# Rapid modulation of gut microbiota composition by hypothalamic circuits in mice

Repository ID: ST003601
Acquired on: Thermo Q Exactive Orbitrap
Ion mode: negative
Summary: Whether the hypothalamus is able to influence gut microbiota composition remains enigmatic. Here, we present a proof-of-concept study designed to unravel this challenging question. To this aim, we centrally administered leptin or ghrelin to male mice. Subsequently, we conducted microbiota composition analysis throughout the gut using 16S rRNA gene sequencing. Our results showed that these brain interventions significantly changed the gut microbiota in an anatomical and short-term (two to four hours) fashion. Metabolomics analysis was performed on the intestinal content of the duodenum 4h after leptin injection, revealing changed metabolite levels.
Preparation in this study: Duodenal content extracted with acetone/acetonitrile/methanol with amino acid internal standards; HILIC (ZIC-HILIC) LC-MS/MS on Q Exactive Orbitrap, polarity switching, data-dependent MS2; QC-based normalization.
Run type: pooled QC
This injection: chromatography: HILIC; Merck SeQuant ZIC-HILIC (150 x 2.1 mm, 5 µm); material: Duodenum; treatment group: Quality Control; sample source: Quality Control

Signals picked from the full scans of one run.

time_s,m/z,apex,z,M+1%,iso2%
1480,82.947,4.3e4,-,-,-
1480,173.058,3.7e4,-,-,-
1480,159.987,3.4e4,-,-,-
1480,131.047,3.0e4,-,-,-
1487,147.031,7.2e4,-,-,-
1487,114.021,3.4e4,-,-,-
1487,125.874,3.3e4,-,-,-
1490,90.981,4.1e5,-,-,-
1490,91.029,2.2e5,-,-,-
1493,187.853,7.9e4,-,-,-
1493,188.859,3.8e4,-,-,-
1496,91.014,1.1e5,-,-,-
1496,195.856,8.5e4,-,-,-
1496,114.991,4.4e4,-,-,-
1496,255.922,3.1e4,-,-,-
1500,238.932,4.5e4,-,-,-
1500,190.856,3.6e4,-,-,-
1503,400.279,3.4e4,-,-,-
1506,68.996,4.4e5,-,-,-
1506,209.950,1.3e5,-,-,-
1506,182.998,1.3e5,-,-,-
1506,136.896,4.5e4,-,-,-
1506,173.094,3.8e4,-,-,-
1506,184.903,3.4e4,-,-,-
1506,131.047,3.3e4,-,-,-
1506,192.067,2.9e4,-,-,-
1509,197.853,1.2e5,-,-,-
1509,401.291,4.1e4,-,-,-
1509,269.088,3.8e4,-,-,-
1509,154.997,3.5e4,-,-,-
1513,168.837,1.3e5,-,-,-
1513,247.917,3.0e4,-,-,-
1519,168.888,2.5e5,-,-,-
1519,215.881,2.1e5,-,-,-
1519,207.919,2.0e5,-,-,-
1519,182.997,1.3e5,-,-,-
1519,240.902,1.1e5,-,-,-
1519,189.932,9.8e4,-,-,-
1519,94.012,5.6e4,-,-,-
1519,155.047,5.5e4,-,-,-
1519,172.942,4.9e4,-,-,-
1519,157.052,3.1e4,-,-,-
1522,163.930,4.0e4,-,-,-
1522,224.042,2.9e4,-,-,-
1525,90.993,1.6e5,-,-,-
1525,143.036,4.2e4,-,-,-
1525,121.006,3.9e4,-,-,-
1529,147.971,3.6e4,-,-,-
1529,239.078,3.3e4,-,-,-
1532,122.896,2.7e5,-,-,-
1532,197.890,1.9e5,-,-,-
1532,187.853,9.8e4,-,-,-
1532,172.831,9.5e4,-,-,-
1532,162.057,5.3e4,-,-,-
1532,153.901,4.5e4,-,-,-
1532,295.228,3.0e4,-,-,-
1532,182.923,2.3e4,-,-,-
1535,182.981,1.1e5,-,-,-
1535,239.904,7.5e4,-,-,-
1535,195.907,5.1e4,-,-,-
1535,192.856,4.2e4,-,-,-
1535,159.987,4.0e4,-,-,-
1535,130.993,3.9e4,-,-,-
1535,191.929,3.6e4,-,-,-
1538,144.925,1.1e5,-,-,-
1538,235.926,1.1e5,-,-,-
1538,221.843,6.1e4,-,-,-
1538,207.837,5.6e4,-,-,-
1538,224.827,3.9e4,-,-,-
1538,222.830,3.6e4,-,-,-
1538,183.004,3.5e4,-,-,-
1541,164.958,4.6e4,-,-,-
1541,148.981,4.1e4,-,-,-
1541,160.880,3.1e4,-,-,-
1541,115.016,3.1e4,-,-,-
1545,143.866,2.6e5,-,-,-
1545,146.984,1.2e5,-,-,-
1545,113.026,6.4e4,-,-,-
1545,194.083,5.4e4,-,-,-
1545,174.830,5.2e4,-,-,-
1545,103.005,4.5e4,-,-,-
1545,82.947,4.1e4,-,-,-
1545,160.041,3.9e4,-,-,-
1545,191.947,3.6e4,-,-,-
1545,343.893,3.2e4,-,-,-
1548,188.896,1.4e5,-,-,-
1548,240.911,1.1e5,-,-,-
1548,213.917,7.5e4,-,-,-
1548,73.971,4.4e4,-,-,-
1551,212.885,4.1e5,-,-,-
1551,188.862,3.6e5,-,-,-
1551,187.871,1.0e5,-,-,-
1551,139.874,4.1e4,-,-,-
1551,138.861,3.9e4,-,-,-
1551,175.982,3.8e4,-,-,-
1551,241.990,3.6e4,-,-,-
1551,171.948,3.5e4,-,-,-
1551,264.934,3.1e4,-,-,-
1554,185.866,8.5e5,-,-,-
1554,186.898,3.6e5,-,-,-
